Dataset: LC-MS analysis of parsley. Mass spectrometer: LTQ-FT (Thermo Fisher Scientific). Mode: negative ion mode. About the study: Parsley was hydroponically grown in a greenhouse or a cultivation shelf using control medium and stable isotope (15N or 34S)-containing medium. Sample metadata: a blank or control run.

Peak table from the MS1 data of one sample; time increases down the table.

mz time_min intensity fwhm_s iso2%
526.186 99.51 5.2e3 36 -
613.914 99.56 4.5e3 19 -
613.898 99.60 4.8e3 41 -
480.443 99.60 4.7e3 41 -
581.598 99.70 6.6e3 16 -
526.210 99.74 6.1e3 25 -
650.017 99.74 5.9e3 14 -
480.450 99.74 4.5e3 33 -
581.575 99.88 6.8e3 19 -
649.993 99.88 5.8e3 19 -
480.435 99.88 4.7e3 14 -
613.884 99.88 4.6e3 19 -
581.583 99.93 6.3e3 14 -
650.038 99.97 5.0e3 19 -
383.317 100.06 5.8e3 29 -
526.208 100.10 1.5e4 26 -
339.291 100.15 5.8e3 16 -
613.915 100.15 4.9e3 16 -
480.455 100.19 6.5e3 21 -
325.185 100.19 5.6e3 271 -
442.021 100.19 4.4e3 24 -
581.594 100.23 1.7e4 24 -
613.904 100.23 1.1e4 24 -
480.449 100.23 1.1e4 24 -
730.954 100.23 9.7e3 685 -
780.951 100.23 5.6e3 83 -
312.255 100.23 4.5e3 11 -
549.526 100.23 4.5e3 74 -
743.486 100.27 4.1e4 1275 -
707.466 100.27 1.3e4 148 -
850.011 100.27 7.2e3 78 -
920.842 100.27 4.7e3 31 -
339.200 100.33 8.5e3 26 -
409.275 100.37 7.0e3 41 -
315.725 100.37 4.6e3 28 -
297.244 100.37 4.3e3 53 -
581.583 100.41 1.6e4 16 -
480.441 100.41 1.1e4 12 -
552.503 100.41 8.9e3 21 -
442.005 100.41 7.4e3 12 -
849.994 100.41 6.7e3 12 -
409.263 100.41 6.6e3 68 -
356.460 100.41 5.7e3 28 -
502.278 100.41 5.2e3 26 -
789.282 100.41 5.2e3 15 -
526.195 100.45 1.6e4 23 -
650.001 100.45 1.4e4 12 -
613.891 100.45 1.1e4 12 -
690.625 100.45 9.7e3 21 -
794.950 100.45 8.0e3 150 -
334.856 100.45 5.6e3 21 -
473.283 100.45 4.9e3 103 -
581.575 100.49 1.3e4 10 -
526.189 100.49 1.1e4 10 -
480.434 100.49 7.5e3 23 -
581.591 100.54 1.7e4 55 -
526.201 100.54 1.5e4 17 -
930.942 100.54 6.3e3 235 -
610.573 100.54 4.4e3 300 -
750.211 100.58 9.6e3 300 -
442.009 100.58 6.6e3 15 -
454.274 100.58 5.3e3 22 -
480.455 100.62 9.2e3 27 -
817.514 100.66 2.7e4 121 -
650.025 100.66 1.0e4 15 -
581.605 100.66 1.0e4 12 -
613.915 100.66 8.2e3 35 -
745.493 100.66 4.4e3 84 -
526.228 100.70 8.5e3 17 -
613.932 100.70 7.4e3 17 -
1348.935 100.70 4.8e3 32 -
994.938 100.74 1.5e4 242 -
1104.978 100.74 6.6e3 20 -
340.204 100.74 4.3e3 104 -
526.208 100.79 1.4e4 52 -
356.466 100.79 5.8e3 25 -
334.862 100.79 4.8e3 25 -
454.275 100.83 5.5e3 20 -
1343.900 100.83 4.6e3 32 -
708.469 100.87 6.0e3 108 -
425.258 100.87 5.4e3 78 -
427.343 100.87 4.7e3 52 -
709.482 100.91 1.3e4 138 -
526.216 100.91 1.1e4 22 -
352.286 100.91 9.5e3 15 -
480.459 100.91 7.9e3 17 -
552.525 100.91 6.9e3 27 -
1105.025 100.91 5.7e3 20 -
439.284 100.91 4.9e3 285 -
560.763 100.91 4.6e3 300 -
1381.233 100.95 8.0e3 27 -
526.199 100.99 1.5e4 30 -
338.270 100.99 6.7e3 15 -
397.333 100.99 6.3e3 99 -
1227.755 100.99 4.6e3 27 -
650.013 101.03 1.5e4 25 -
480.448 101.03 1.2e4 55 -
736.680 101.03 1.1e4 27 -
962.256 101.03 1.0e4 300 -
552.509 101.03 9.6e3 20 -
561.201 101.03 8.8e3 303 -
442.009 101.03 8.4e3 30 -
1105.002 101.03 7.9e3 78 -
334.858 101.03 6.6e3 25 -
409.269 101.03 6.6e3 52 -
356.461 101.03 6.6e3 47 -
381.046 101.03 6.4e3 78 -
502.285 101.03 5.5e3 68 -
1004.549 101.03 5.2e3 32 -
1127.647 101.07 7.3e3 250 -
818.517 101.11 1.2e4 126 -
271.228 101.11 8.3e3 20 -
789.298 101.11 5.7e3 73 -
454.275 101.11 4.9e3 20 -
356.462 101.20 5.4e3 12 -
334.858 101.20 5.3e3 12 -
655.422 101.24 1.1e4 12 -
552.517 101.24 8.1e3 35 -
467.233 101.28 8.0e3 221 -
520.340 101.28 6.5e3 35 -
613.906 101.32 1.1e4 35 -
690.642 101.32 9.7e3 35 -
517.261 101.32 6.7e3 200 -
482.104 101.32 4.9e3 298 -
613.922 101.36 9.6e3 32 -
480.452 101.36 9.2e3 12 -
1122.374 101.36 6.3e3 298 -
650.034 101.40 1.2e4 37 -
1125.884 101.40 5.9e3 114 -
378.302 101.40 5.6e3 12 -
789.313 101.40 5.5e3 50 -
511.401 101.40 5.1e3 202 -
454.274 101.40 4.4e3 22 -
339.200 101.45 2.0e4 119 -
581.618 101.45 1.7e4 12 -
650.043 101.45 1.5e4 10 -
526.226 101.45 1.4e4 12 -
613.930 101.45 1.2e4 12 -
480.466 101.45 1.0e4 27 -
442.032 101.45 7.5e3 12 -
381.064 101.45 6.4e3 15 -
409.288 101.45 6.0e3 10 -
356.480 101.45 5.9e3 10 -
526.240 101.45 4.7e3 20 -
502.308 101.45 4.6e3 10 -
1004.596 101.45 4.5e3 15 -
581.634 101.45 4.3e3 27 -
526.230 101.49 1.5e4 22 -
480.471 101.49 1.2e4 12 -
736.712 101.49 1.1e4 20 -
690.669 101.49 1.0e4 17 -
552.538 101.49 9.6e3 20 -
1105.047 101.49 7.9e3 17 -
850.046 101.49 6.2e3 22 -
334.876 101.49 5.2e3 22 -
920.877 101.49 5.1e3 20 -
1348.936 101.49 4.9e3 30 -
789.333 101.49 4.8e3 17 -
453.359 101.49 4.7e3 139 -
315.741 101.49 4.5e3 27 -
355.286 101.53 4.5e3 17 -
581.607 101.57 1.7e4 27 -
690.655 101.57 1.0e4 27 -
526.218 101.61 1.5e4 37 -
381.059 101.61 5.6e3 22 -
830.948 101.61 5.3e3 277 -
677.026 101.65 6.5e3 298 -
444.245 101.65 4.5e3 37 -
409.333 101.69 9.9e3 20 -
1105.011 101.69 7.7e3 57 -
454.274 101.69 4.4e3 12 -
612.652 101.74 8.9e3 298 -
381.053 101.74 5.8e3 57 -
356.472 101.74 5.6e3 30 -
920.854 101.74 5.0e3 32 -
615.796 101.74 4.8e3 293 -
445.240 101.78 8.3e3 245 -
766.559 101.78 5.6e3 207 -
381.042 101.78 4.4e3 22 -
581.585 101.82 1.2e4 20 -
650.005 101.82 1.1e4 25 -
736.681 101.82 1.0e4 22 -
613.894 101.82 9.2e3 22 -
690.633 101.82 8.4e3 30 -
552.508 101.82 6.5e3 22 -
409.267 101.82 4.6e3 22 -
581.597 101.86 1.7e4 25 -
526.209 101.86 1.6e4 30 -
650.018 101.86 1.6e4 25 -
480.452 101.86 1.3e4 22 -
613.908 101.86 1.3e4 32 -
552.518 101.86 9.3e3 27 -
442.015 101.86 7.9e3 25 -
850.009 101.86 7.5e3 25 -
409.275 101.86 6.8e3 27 -
334.863 101.86 6.7e3 20 -
381.048 101.86 6.5e3 12 -
356.465 101.86 6.4e3 27 -
502.291 101.86 6.1e3 67 -
580.965 101.86 6.0e3 207 -
